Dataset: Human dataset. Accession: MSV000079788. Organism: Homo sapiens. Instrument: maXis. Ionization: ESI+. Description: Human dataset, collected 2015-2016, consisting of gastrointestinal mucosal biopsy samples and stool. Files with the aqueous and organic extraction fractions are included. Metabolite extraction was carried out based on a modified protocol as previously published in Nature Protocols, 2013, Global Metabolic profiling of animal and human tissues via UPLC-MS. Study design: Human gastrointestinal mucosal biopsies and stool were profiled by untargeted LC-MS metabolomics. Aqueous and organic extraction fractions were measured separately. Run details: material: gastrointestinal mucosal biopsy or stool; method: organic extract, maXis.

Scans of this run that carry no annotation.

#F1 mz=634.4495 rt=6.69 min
{"ions": [[121.0628, 34], [133.0841, 29], [147.0813, 24], [165.0916, 22], [177.1100, 38], [184.0729, 47], [211.1340, 17], [247.2046, 36], [248.2037, 20], [273.2181, 16], [291.2326, 100], [292.2284, 26], [335.2553, 19], [617.4241, 23]]}

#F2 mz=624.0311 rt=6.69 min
{"ions": [[393.9690, 3], [413.9757, 2], [455.9854, 3], [475.9929, 3], [477.9876, 5], [540.0046, 12], [558.0146, 4], [622.0287, 100], [624.0317, 3]]}

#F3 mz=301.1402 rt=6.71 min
{"ions": [[118.9200, 19], [136.9300, 100], [154.9421, 11], [172.9501, 11], [190.9712, 16], [192.9599, 28], [194.9707, 9], [210.9683, 34], [213.9388, 10], [221.1018, 10], [228.9775, 17], [273.9760, 9], [299.3489, 61], [301.1393, 10]]}

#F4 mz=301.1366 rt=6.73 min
{"ions": [[136.9282, 100], [137.0038, 21], [154.9399, 35], [180.8862, 14], [180.9590, 14], [186.2205, 21], [192.9527, 22], [199.8576, 19], [207.8712, 32], [208.8738, 19], [210.9652, 26], [213.9348, 16], [299.3458, 69], [301.1338, 25]]}

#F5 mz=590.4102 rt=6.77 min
{"ions": [[121.0613, 28], [133.0821, 50], [147.0776, 19], [165.0871, 50], [166.0925, 12], [177.1094, 30], [247.1986, 100], [248.2034, 17], [291.2230, 81], [292.2261, 43], [301.1331, 15], [447.2435, 15], [573.3830, 26], [590.4060, 12]]}

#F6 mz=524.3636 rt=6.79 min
{"ions": [[104.1055, 20], [105.1086, 2], [124.9975, 7], [184.0710, 100], [185.0732, 6], [258.1058, 3], [341.2991, 6], [506.3522, 5], [524.3632, 15]]}

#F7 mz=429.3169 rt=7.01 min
{"ions": [[129.9887, 9], [132.0890, 9], [151.9883, 9], [165.0877, 8], [169.0246, 11], [191.1095, 9], [196.8875, 8], [253.0865, 9], [268.0663, 12], [322.2207, 10], [352.1583, 10], [389.2116, 9], [427.2096, 9], [429.3173, 100]]}

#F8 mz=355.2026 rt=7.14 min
{"ions": [[48.0737, 12], [106.8825, 12], [115.9617, 16], [166.0596, 14], [175.0150, 100], [187.0180, 17], [217.0154, 11], [230.1301, 11], [243.0794, 17], [275.8216, 17], [289.7837, 12], [298.1086, 12], [299.1417, 29], [300.1457, 14]]}

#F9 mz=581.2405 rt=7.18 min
{"ions": [[147.1149, 12], [175.0109, 7], [219.1713, 8], [227.0438, 6], [239.0405, 7], [260.1648, 10], [313.1229, 12], [346.1726, 13], [393.0853, 58], [394.0981, 7], [469.1159, 7], [525.1781, 22], [526.1855, 9], [581.2395, 100]]}

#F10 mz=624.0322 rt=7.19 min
{"ions": [[393.9694, 4], [413.9756, 2], [455.9872, 3], [475.9917, 2], [477.9877, 5], [540.0048, 12], [558.0153, 4], [622.0285, 100], [624.0330, 2]]}

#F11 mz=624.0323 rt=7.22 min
{"ions": [[393.9699, 3], [455.9861, 2], [475.9924, 3], [477.9883, 5], [540.0048, 13], [558.0150, 4], [622.0289, 100], [624.0332, 2]]}

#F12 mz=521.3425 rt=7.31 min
{"ions": [[147.0833, 12], [177.9907, 12], [184.0710, 48], [193.8397, 12], [215.0989, 13], [226.8941, 12], [254.9303, 12], [345.2581, 13], [393.2614, 18], [415.2648, 12], [418.3896, 15], [425.9083, 12], [518.2422, 14], [521.3436, 100]]}

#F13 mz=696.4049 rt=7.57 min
{"ions": [[88.1038, 13], [125.0940, 16], [171.0996, 14], [184.0736, 13], [227.1262, 17], [245.9966, 10], [296.9637, 10], [341.2917, 10], [511.3969, 100], [512.3996, 30], [543.9249, 11], [601.0654, 12], [621.0534, 10], [622.0263, 16]]}

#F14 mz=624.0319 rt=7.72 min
{"ions": [[393.9701, 4], [413.9761, 3], [415.9710, 2], [455.9871, 4], [475.9927, 3], [477.9874, 6], [540.0049, 15], [541.0068, 2], [558.0146, 5], [622.0284, 100], [624.0314, 3]]}

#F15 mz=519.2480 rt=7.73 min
{"ions": [[104.1081, 16], [111.0909, 10], [133.0647, 100], [134.0685, 19], [165.0954, 10], [175.0119, 13], [184.0679, 11], [214.9386, 11], [217.0361, 10], [276.0794, 10], [313.1200, 10], [363.1161, 9], [407.7367, 9], [463.3760, 9]]}

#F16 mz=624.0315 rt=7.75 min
{"ions": [[393.9698, 3], [415.9714, 2], [455.9861, 3], [475.9921, 3], [477.9885, 6], [540.0053, 13], [558.0149, 4], [622.0288, 100], [624.0312, 3]]}

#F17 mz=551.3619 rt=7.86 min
{"ions": [[127.9917, 49], [129.9700, 29], [141.9708, 34], [142.0075, 38], [159.9805, 27], [170.0018, 100], [183.1346, 30], [184.0176, 50], [188.0122, 53], [198.0349, 27], [282.1276, 65], [283.1355, 29], [301.1452, 38], [337.1671, 35]]}

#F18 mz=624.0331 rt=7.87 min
{"ions": [[393.9698, 3], [413.9768, 2], [455.9843, 3], [475.9922, 4], [477.9886, 6], [540.0040, 15], [558.0151, 4], [622.0286, 100], [624.0306, 3]]}

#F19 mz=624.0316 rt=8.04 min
{"ions": [[331.9532, 3], [393.9694, 4], [413.9769, 2], [415.9701, 2], [455.9858, 3], [475.9918, 4], [477.9875, 6], [540.0050, 15], [558.0131, 5], [622.0284, 100], [624.0321, 3]]}

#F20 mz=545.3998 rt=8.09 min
{"ions": [[107.9044, 10], [115.9619, 10], [133.0595, 15], [194.9456, 11], [198.1083, 12], [283.8051, 10], [302.1241, 10], [349.0433, 14], [387.0620, 10], [413.1815, 10], [445.8310, 11], [461.3886, 11], [492.1703, 10], [545.4010, 100]]}

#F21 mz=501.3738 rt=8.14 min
{"ions": [[121.0619, 8], [150.0974, 9], [163.0659, 8], [210.9560, 9], [214.9823, 8], [245.1243, 12], [247.1076, 8], [284.9312, 8], [345.0734, 8], [412.8297, 8], [413.2943, 9], [440.1367, 8], [481.2509, 9], [501.3737, 100]]}

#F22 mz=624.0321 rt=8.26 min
{"ions": [[331.9538, 3], [393.9697, 4], [413.9754, 3], [415.9717, 3], [455.9861, 3], [475.9917, 4], [477.9895, 6], [540.0039, 16], [541.0070, 2], [558.0150, 5], [622.0286, 100], [624.0327, 2]]}

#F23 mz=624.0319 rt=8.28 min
{"ions": [[393.9682, 4], [413.9743, 3], [455.9843, 4], [475.9920, 4], [477.9878, 6], [540.0046, 13], [558.0141, 5], [622.0284, 100], [624.0305, 3]]}

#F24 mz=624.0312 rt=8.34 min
{"ions": [[393.9699, 4], [413.9760, 2], [415.9731, 2], [455.9855, 3], [475.9930, 3], [477.9880, 5], [540.0045, 12], [558.0154, 4], [622.0291, 100], [624.0319, 2]]}

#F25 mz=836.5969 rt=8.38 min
{"ions": [[157.1182, 7], [184.0479, 5], [184.0726, 100], [185.0780, 17], [485.9762, 5], [607.1821, 5], [622.0840, 5], [637.1315, 5], [654.4967, 5], [661.3044, 6], [678.4597, 6], [800.5795, 5], [819.6002, 6], [836.6030, 11]]}

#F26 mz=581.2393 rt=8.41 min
{"ions": [[169.0737, 9], [184.8875, 9], [239.0457, 28], [240.0531, 12], [258.7113, 10], [337.0204, 22], [393.0885, 22], [413.0521, 16], [469.1155, 23], [470.1190, 17], [525.1793, 100], [526.1776, 33], [527.1824, 11], [581.2433, 10]]}

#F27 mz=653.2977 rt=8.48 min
{"ions": [[181.0249, 60], [229.0615, 13], [283.1098, 13], [292.1976, 11], [313.1218, 26], [331.1276, 11], [337.3078, 23], [338.3118, 12], [367.1647, 31], [369.1807, 95], [370.1893, 11], [477.1483, 11], [597.2310, 58], [653.2955, 100]]}

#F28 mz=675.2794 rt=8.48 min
{"ions": [[99.0419, 4], [184.0740, 28], [200.0546, 3], [222.0191, 4], [256.0041, 3], [337.3105, 6], [384.7540, 4], [409.1736, 7], [456.8820, 4], [471.1196, 5], [485.0783, 4], [515.0387, 4], [541.0775, 4], [675.2805, 100]]}

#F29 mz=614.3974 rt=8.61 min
{"ions": [[155.9872, 13], [237.0594, 12], [238.0638, 17], [269.0842, 11], [275.0714, 14], [277.0885, 19], [278.0938, 23], [295.0992, 27], [296.1033, 15], [332.1439, 19], [334.1600, 100], [335.1638, 53], [337.1636, 10], [352.1713, 15]]}

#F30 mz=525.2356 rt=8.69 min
{"ions": [[119.0842, 4], [133.0916, 4], [149.0959, 4], [225.0297, 4], [253.0107, 4], [375.3187, 4], [387.8993, 4], [391.1628, 13], [403.2338, 4], [405.6963, 4], [434.0986, 4], [471.8697, 4], [515.7881, 4], [525.2363, 100]]}

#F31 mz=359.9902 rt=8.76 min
{"ions": [[141.8442, 11], [147.1147, 18], [201.0912, 32], [257.1532, 30], [270.2002, 12], [298.1914, 29], [299.1967, 15], [311.1627, 16], [312.1655, 15], [326.1850, 18], [327.1840, 23], [341.2115, 100], [342.2129, 36], [343.2152, 12]]}

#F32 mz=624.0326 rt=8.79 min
{"ions": [[393.9697, 3], [413.9757, 2], [455.9868, 3], [475.9926, 4], [477.9877, 6], [540.0045, 13], [541.0102, 2], [558.0151, 5], [622.0294, 100], [624.0324, 3]]}

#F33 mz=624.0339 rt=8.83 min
{"ions": [[393.9694, 4], [413.9760, 3], [455.9867, 3], [475.9913, 3], [477.9885, 5], [540.0056, 12], [558.0151, 4], [622.0287, 100], [624.0314, 3]]}

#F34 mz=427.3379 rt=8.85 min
{"ions": [[149.0061, 11], [168.0767, 11], [170.9992, 19], [175.0198, 11], [183.0328, 11], [203.0857, 12], [241.1788, 11], [295.1964, 11], [305.1862, 12], [307.1374, 12], [315.1983, 11], [338.7884, 11], [389.2512, 12], [427.3376, 100]]}

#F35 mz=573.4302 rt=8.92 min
{"ions": [[135.0826, 7], [142.0028, 7], [184.0741, 7], [199.9874, 6], [220.1809, 8], [231.1780, 7], [321.1266, 6], [351.0219, 7], [393.9676, 7], [425.9989, 7], [443.9863, 7], [462.0551, 7], [499.7535, 7], [573.4296, 100]]}

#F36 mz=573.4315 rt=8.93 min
{"ions": [[123.0847, 8], [133.0872, 7], [135.0803, 8], [213.0719, 6], [305.0439, 7], [337.1952, 7], [426.8280, 7], [452.4787, 7], [459.2990, 7], [463.2283, 7], [472.3795, 7], [530.1203, 7], [535.2724, 6], [573.4296, 100]]}

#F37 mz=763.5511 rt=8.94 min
{"ions": [[96.0794, 6], [101.9172, 8], [117.0217, 7], [165.0879, 6], [166.0624, 6], [184.0729, 100], [185.0773, 9], [193.0898, 7], [367.9882, 6], [403.8169, 6], [502.0089, 8], [661.6118, 6], [701.1453, 7], [763.5505, 82]]}

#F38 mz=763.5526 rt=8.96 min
{"ions": [[132.0776, 11], [157.0909, 10], [184.0725, 100], [185.0771, 9], [212.9384, 11], [235.1084, 13], [239.0320, 10], [275.9045, 10], [410.1325, 11], [451.1180, 9], [513.4614, 11], [625.7885, 9], [761.5930, 12], [763.5451, 98]]}

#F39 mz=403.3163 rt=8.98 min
{"ions": [[115.9619, 12], [171.1391, 8], [176.0311, 7], [177.9801, 10], [196.9908, 8], [231.1779, 11], [261.1439, 8], [290.9909, 7], [339.9931, 7], [342.9794, 8], [383.3257, 8], [384.3371, 8], [385.2768, 7], [403.3175, 100]]}

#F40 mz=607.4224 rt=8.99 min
{"ions": [[141.9746, 37], [142.0061, 35], [159.9833, 39], [170.0029, 78], [184.0184, 50], [188.0123, 42], [196.0390, 25], [198.0325, 35], [310.1571, 100], [311.1609, 64], [312.1708, 30], [329.1738, 97], [347.1853, 28], [607.4169, 33]]}

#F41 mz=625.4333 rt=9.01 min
{"ions": [[310.1559, 2], [331.9511, 3], [351.9578, 3], [393.9686, 5], [413.9737, 3], [415.9697, 3], [455.9882, 4], [475.9926, 4], [477.9867, 7], [540.0046, 14], [541.0078, 6], [558.0159, 5], [622.0275, 100], [623.0296, 42]]}

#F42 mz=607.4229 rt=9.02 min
{"ions": [[142.0076, 33], [155.9853, 30], [170.0006, 52], [184.0174, 67], [188.0106, 40], [198.0318, 32], [212.0484, 26], [310.1576, 100], [311.1638, 60], [312.1673, 35], [313.1740, 28], [329.1755, 46], [347.1879, 36], [351.2232, 30]]}

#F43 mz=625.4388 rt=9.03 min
{"ions": [[331.9545, 4], [393.9728, 5], [413.9797, 3], [415.9772, 3], [455.9899, 3], [475.9958, 4], [477.9911, 5], [540.0087, 14], [541.0117, 4], [558.0195, 4], [622.0328, 100], [623.0358, 35]]}

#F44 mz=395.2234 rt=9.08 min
{"ions": [[131.0035, 36], [141.9610, 59], [158.9955, 70], [170.9958, 60], [173.0103, 62], [174.9908, 100], [181.0533, 43], [184.9858, 76], [185.0104, 35], [187.0281, 40], [189.0053, 76], [199.0034, 51], [199.0254, 49], [331.1789, 33]]}

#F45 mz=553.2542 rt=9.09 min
{"ions": [[133.0870, 3], [157.0611, 4], [177.1590, 3], [197.0773, 4], [228.9860, 3], [263.1317, 3], [277.1904, 3], [294.2367, 3], [295.1939, 5], [347.1818, 3], [419.1843, 8], [435.0725, 3], [478.3319, 3], [553.2549, 100]]}

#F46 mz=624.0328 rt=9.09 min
{"ions": [[393.9698, 3], [413.9753, 2], [455.9861, 3], [475.9929, 2], [477.9875, 5], [540.0053, 11], [558.0139, 4], [622.0287, 100], [624.0335, 3]]}

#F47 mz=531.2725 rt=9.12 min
{"ions": [[107.0883, 10], [115.0540, 17], [119.0841, 60], [124.9997, 11], [133.0614, 23], [145.1060, 12], [184.0805, 14], [212.1329, 14], [263.1293, 13], [270.8434, 10], [347.1965, 11], [355.1994, 10], [475.2612, 10], [529.4054, 100]]}

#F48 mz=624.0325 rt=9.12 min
{"ions": [[331.9526, 2], [393.9699, 3], [413.9756, 2], [415.9710, 2], [455.9858, 3], [475.9922, 4], [477.9891, 5], [540.0052, 14], [541.0071, 2], [558.0160, 4], [622.0284, 100], [624.0312, 3]]}

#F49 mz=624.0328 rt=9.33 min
{"ions": [[331.9532, 2], [393.9692, 4], [413.9763, 3], [415.9714, 2], [455.9851, 3], [475.9916, 4], [477.9888, 6], [540.0049, 13], [558.0147, 6], [622.0286, 100], [624.0316, 2]]}

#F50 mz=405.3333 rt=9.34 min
{"ions": [[105.9762, 14], [110.1042, 13], [133.0640, 13], [151.1465, 15], [184.0717, 49], [233.1510, 15], [264.2664, 30], [265.2729, 22], [296.7549, 13], [315.1983, 13], [339.2163, 25], [357.2290, 22], [403.3166, 32], [405.3314, 100]]}

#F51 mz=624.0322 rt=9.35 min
{"ions": [[331.9534, 2], [393.9687, 3], [413.9758, 2], [415.9708, 2], [455.9854, 3], [475.9918, 3], [477.9890, 5], [540.0048, 12], [541.0065, 2], [558.0139, 4], [622.0286, 100], [624.0321, 2]]}

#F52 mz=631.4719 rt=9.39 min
{"ions": [[123.0802, 9], [174.0009, 9], [184.0543, 12], [194.1969, 9], [201.0399, 10], [202.8590, 9], [252.0819, 12], [274.0848, 11], [285.1394, 11], [291.0300, 10], [380.0546, 9], [487.2699, 10], [573.4134, 11], [631.4731, 100]]}

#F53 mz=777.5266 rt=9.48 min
{"ions": [[179.0288, 8], [179.0894, 8], [184.0643, 82], [185.0690, 16], [339.2696, 10], [340.2745, 9], [395.0888, 8], [501.4138, 8], [633.8032, 8], [643.2534, 23], [644.2485, 9], [738.1891, 17], [739.1986, 13], [777.5289, 100]]}

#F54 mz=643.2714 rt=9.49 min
{"ions": [[115.9601, 5], [197.9263, 3], [213.9305, 4], [247.1565, 3], [254.9447, 3], [257.0760, 4], [264.2548, 4], [329.1669, 3], [375.1585, 5], [419.2154, 5], [509.3961, 3], [535.8452, 3], [623.2910, 8], [643.2714, 100]]}

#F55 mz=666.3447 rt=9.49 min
{"ions": [[184.0639, 6], [269.9822, 4], [430.2039, 4], [433.1431, 6], [539.9876, 5], [565.2327, 5], [589.3900, 4], [621.2883, 100], [622.0064, 76], [622.2920, 43], [623.0153, 12], [623.3024, 10], [624.2755, 4], [625.4468, 4]]}

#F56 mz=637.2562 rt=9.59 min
{"ions": [[147.1069, 10], [239.0291, 8], [295.0859, 5], [336.9980, 34], [338.0018, 4], [393.0563, 39], [394.0586, 9], [469.0819, 7], [525.1394, 40], [526.1439, 12], [581.1989, 100], [582.2013, 33], [583.2000, 14], [637.2584, 34]]}

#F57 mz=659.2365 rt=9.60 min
{"ions": [[147.0750, 3], [169.9859, 3], [184.0552, 2], [188.0034, 3], [197.0211, 3], [310.1617, 2], [335.2825, 2], [395.0876, 2], [527.1472, 3], [569.2955, 2], [583.1975, 5], [605.0635, 2], [639.2643, 4], [659.2354, 100]]}

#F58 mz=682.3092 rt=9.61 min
{"ions": [[147.1046, 17], [336.9993, 14], [393.0567, 30], [470.0797, 12], [525.1385, 42], [526.1423, 30], [527.1484, 24], [581.1991, 90], [582.1997, 100], [583.2070, 35], [584.2101, 18], [637.2545, 77], [638.2601, 78], [639.2550, 31]]}

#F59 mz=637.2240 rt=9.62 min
{"ions": [[147.0973, 10], [239.0157, 6], [295.0715, 3], [336.9805, 34], [337.9827, 5], [393.0358, 40], [394.0383, 6], [469.0558, 8], [525.1118, 40], [526.1151, 11], [581.1681, 100], [582.1703, 28], [583.1727, 7], [637.2222, 32]]}

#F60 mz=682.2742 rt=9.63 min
{"ions": [[336.9794, 18], [337.9823, 9], [393.0363, 23], [394.0356, 12], [525.1105, 26], [526.1144, 18], [527.1208, 9], [581.1661, 61], [582.1697, 100], [583.1730, 37], [584.1776, 15], [637.2194, 61], [638.2261, 53], [639.2245, 34]]}

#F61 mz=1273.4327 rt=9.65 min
{"ions": [[525.1097, 4], [581.1647, 32], [582.1688, 11], [583.1709, 3], [637.2203, 100], [638.2227, 34], [639.2238, 6]]}

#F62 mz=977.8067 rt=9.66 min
{"ions": [[581.1660, 7], [582.1674, 4], [583.1675, 3], [637.2184, 18], [638.2214, 8], [639.2287, 3], [659.1992, 100], [660.2015, 46], [661.2019, 9], [677.2064, 3]]}

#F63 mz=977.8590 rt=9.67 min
{"ions": [[525.1461, 3], [581.1957, 10], [582.1931, 5], [624.1116, 2], [637.2567, 16], [638.2567, 6], [659.2339, 100], [659.7404, 3], [660.2390, 35], [660.3145, 4], [661.2418, 9], [662.2377, 2], [677.2366, 3]]}

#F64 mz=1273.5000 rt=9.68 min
{"ions": [[240.0318, 6], [338.2357, 4], [364.8286, 6], [394.0752, 5], [469.0785, 4], [525.1368, 9], [581.0004, 4], [581.1949, 46], [582.1934, 12], [637.2527, 100], [638.2553, 39], [639.2589, 6], [659.2309, 9], [660.2271, 5]]}

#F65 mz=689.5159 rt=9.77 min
{"ions": [[124.0504, 7], [158.9701, 7], [164.1138, 6], [178.1659, 7], [184.0712, 12], [186.0789, 6], [266.2797, 7], [278.2207, 9], [285.8214, 6], [339.2827, 7], [381.2533, 6], [431.0272, 9], [540.0166, 7], [689.5159, 100]]}

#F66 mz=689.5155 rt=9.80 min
{"ions": [[144.0631, 7], [153.0883, 7], [158.9701, 6], [184.0768, 11], [224.0826, 6], [296.9708, 7], [313.2781, 6], [422.9626, 9], [430.3424, 7], [551.3314, 8], [581.9898, 7], [623.1313, 7], [663.4489, 6], [689.5159, 100]]}

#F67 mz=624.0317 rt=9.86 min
{"ions": [[393.9713, 4], [413.9761, 2], [415.9709, 2], [455.9866, 3], [475.9924, 3], [477.9884, 5], [540.0058, 14], [558.0143, 5], [622.0290, 100], [624.0314, 2]]}

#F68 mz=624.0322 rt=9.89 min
{"ions": [[331.9527, 2], [393.9698, 4], [413.9760, 2], [415.9715, 2], [455.9871, 4], [475.9926, 3], [477.9883, 6], [540.0058, 14], [541.0074, 2], [558.0143, 4], [622.0286, 100], [624.0317, 3]]}

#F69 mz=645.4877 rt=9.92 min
{"ions": [[102.9513, 10], [133.0847, 9], [155.9868, 10], [184.0138, 10], [217.0830, 13], [239.0720, 9], [254.9559, 9], [264.2563, 9], [310.1644, 27], [329.1765, 9], [336.2359, 10], [369.1675, 11], [485.2847, 10], [645.4914, 100]]}

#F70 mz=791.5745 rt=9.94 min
{"ions": [[121.0999, 5], [125.0013, 7], [184.0727, 100], [185.0766, 18], [186.0781, 7], [265.2505, 6], [352.2890, 5], [605.5480, 66], [606.5539, 21], [607.5515, 7], [788.3962, 5], [788.6172, 7], [789.6226, 5], [791.5793, 43]]}

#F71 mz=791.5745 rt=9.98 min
{"ions": [[105.1064, 4], [127.1446, 4], [184.0721, 100], [186.0735, 7], [221.2352, 4], [247.2399, 6], [362.2833, 4], [464.7595, 4], [605.5445, 40], [606.5518, 26], [607.5541, 4], [788.6207, 5], [789.6917, 4], [791.5820, 30]]}

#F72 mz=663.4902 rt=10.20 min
{"ions": [[121.1046, 9], [159.9816, 9], [160.9928, 9], [184.0199, 11], [189.0149, 12], [198.0345, 12], [223.0947, 9], [269.1145, 10], [271.1106, 9], [282.1281, 12], [336.1815, 9], [338.1939, 25], [540.0132, 10], [622.0321, 100]]}

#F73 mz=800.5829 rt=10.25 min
{"ions": [[85.8653, 4], [124.9996, 6], [154.8856, 4], [184.0746, 100], [185.0786, 12], [186.0826, 5], [391.1323, 3], [605.5424, 4], [619.5674, 3], [747.3556, 4], [782.5687, 10], [782.7026, 3], [783.5706, 5], [798.5734, 4]]}

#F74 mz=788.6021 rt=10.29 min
{"ions": [[95.0826, 3], [124.9983, 4], [149.1291, 3], [179.1069, 2], [184.0705, 100], [185.0721, 11], [220.9134, 3], [265.2450, 5], [339.2811, 5], [350.1841, 3], [352.2760, 3], [488.4781, 3], [605.5389, 22], [606.5422, 8]]}

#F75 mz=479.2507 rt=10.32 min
{"ions": [[143.0256, 9], [162.9035, 7], [175.1008, 7], [235.0488, 8], [339.1864, 9], [353.1959, 8], [357.1930, 10], [358.1875, 11], [365.2434, 7], [375.2028, 10], [380.8099, 7], [413.1295, 7], [477.3971, 8], [479.2524, 100]]}

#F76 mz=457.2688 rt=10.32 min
{"ions": [[133.1353, 10], [189.9510, 8], [233.1458, 9], [289.0898, 21], [308.2848, 8], [331.3223, 8], [345.1513, 37], [346.1493, 10], [347.1573, 13], [373.2260, 8], [401.2101, 100], [402.2106, 22], [407.0093, 8], [457.2742, 20]]}

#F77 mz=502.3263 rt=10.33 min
{"ions": [[109.0602, 10], [118.0803, 10], [204.0574, 10], [211.0300, 11], [230.7746, 11], [283.2570, 20], [325.2072, 11], [345.1486, 19], [401.2102, 100], [401.8776, 10], [402.2145, 23], [420.2239, 11], [441.3202, 13], [457.2657, 24]]}

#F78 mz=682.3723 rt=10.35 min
{"ions": [[135.0777, 10], [165.0228, 33], [184.0694, 17], [239.0723, 11], [297.1174, 12], [349.1755, 10], [353.1734, 61], [581.2551, 30], [582.2531, 17], [637.3171, 100], [638.3212, 26], [639.3303, 20], [643.2675, 19], [682.3751, 12]]}

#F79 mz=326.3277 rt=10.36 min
{"ions": [[70.1011, 9], [95.0828, 12], [100.9525, 10], [107.0453, 10], [131.1038, 12], [142.1185, 11], [163.1187, 11], [167.1397, 10], [192.8685, 10], [200.0307, 10], [242.8801, 10], [256.2538, 47], [285.2686, 12], [326.3277, 100]]}

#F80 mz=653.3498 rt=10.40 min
{"ions": [[161.0411, 4], [225.0739, 4], [227.0871, 4], [279.1223, 3], [283.1527, 4], [311.1458, 4], [353.1975, 4], [367.2114, 8], [368.2165, 3], [385.2220, 3], [447.1784, 6], [597.2835, 16], [598.2927, 5], [653.3492, 100]]}

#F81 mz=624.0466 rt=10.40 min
{"ions": [[331.9596, 2], [393.9789, 3], [413.9859, 2], [415.9814, 2], [455.9982, 3], [476.0030, 3], [478.0003, 5], [540.0175, 14], [558.0283, 5], [622.0432, 100], [624.0476, 2]]}

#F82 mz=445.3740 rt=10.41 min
{"ions": [[112.0531, 11], [121.9809, 9], [160.0132, 10], [184.0755, 11], [197.1379, 9], [227.0554, 9], [238.9394, 9], [272.1075, 10], [282.1401, 11], [294.2096, 9], [307.0507, 10], [354.1431, 10], [423.2810, 9], [445.3748, 100]]}

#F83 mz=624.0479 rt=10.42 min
{"ions": [[331.9606, 2], [393.9797, 4], [415.9829, 2], [455.9977, 3], [476.0037, 3], [477.9998, 5], [540.0179, 14], [558.0282, 4], [622.0438, 100], [624.0464, 3]]}

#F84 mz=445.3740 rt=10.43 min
{"ions": [[115.9541, 8], [141.9612, 12], [146.0762, 9], [159.9851, 9], [184.0338, 9], [191.9700, 8], [200.9830, 9], [207.0389, 8], [258.0024, 8], [321.0882, 10], [323.2325, 9], [336.1968, 9], [359.1851, 8], [445.3725, 100]]}

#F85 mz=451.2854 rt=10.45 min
{"ions": [[104.1114, 8], [131.0806, 8], [135.9427, 8], [156.8911, 8], [158.9692, 8], [163.0175, 7], [183.1378, 18], [188.0331, 8], [226.0714, 7], [369.6877, 8], [371.2372, 7], [420.2225, 7], [435.2229, 7], [451.2863, 100]]}

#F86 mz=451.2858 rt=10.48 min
{"ions": [[183.1399, 33], [189.0976, 9], [190.9993, 10], [195.1201, 10], [208.1073, 10], [240.0470, 10], [264.9352, 11], [300.2374, 10], [329.1789, 9], [335.1254, 9], [403.7019, 11], [433.7851, 10], [449.2889, 13], [451.2854, 100]]}

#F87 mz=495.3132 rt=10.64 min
{"ions": [[98.9781, 9], [100.1245, 10], [140.9999, 11], [196.9741, 9], [204.9995, 10], [223.0930, 9], [258.9200, 9], [264.9648, 10], [334.9770, 9], [370.6790, 10], [410.1223, 9], [463.2869, 100], [464.2946, 28], [495.3115, 30]]}

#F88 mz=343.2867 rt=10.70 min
{"ions": [[72.0159, 5], [96.0819, 5], [106.0874, 6], [122.1016, 6], [125.0000, 28], [136.1134, 7], [184.0739, 100], [185.0800, 8], [208.8838, 6], [213.0035, 6], [229.0385, 6], [264.2700, 74], [265.2740, 9], [333.1250, 6]]}

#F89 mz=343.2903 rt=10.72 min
{"ions": [[96.0910, 5], [97.0811, 5], [98.9843, 6], [104.1071, 8], [121.0159, 6], [125.0024, 21], [166.0664, 12], [173.1318, 6], [184.0765, 100], [185.0814, 15], [210.9422, 5], [214.2026, 5], [264.2719, 76], [265.2743, 37]]}

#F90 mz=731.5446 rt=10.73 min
{"ions": [[104.1082, 7], [184.0751, 100], [185.0774, 8], [211.0354, 6], [220.0390, 8], [247.2431, 5], [264.2749, 7], [470.7815, 7], [471.7850, 10], [503.5047, 5], [520.5129, 10], [521.2726, 14], [522.2710, 9], [525.2686, 6]]}

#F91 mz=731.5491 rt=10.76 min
{"ions": [[184.0761, 100], [211.0416, 7], [220.0447, 6], [245.1641, 5], [258.0091, 11], [263.9777, 7], [388.7735, 5], [470.2891, 8], [471.7871, 5], [504.5061, 7], [520.5171, 16], [521.2734, 28], [523.2687, 16], [700.4553, 6]]}
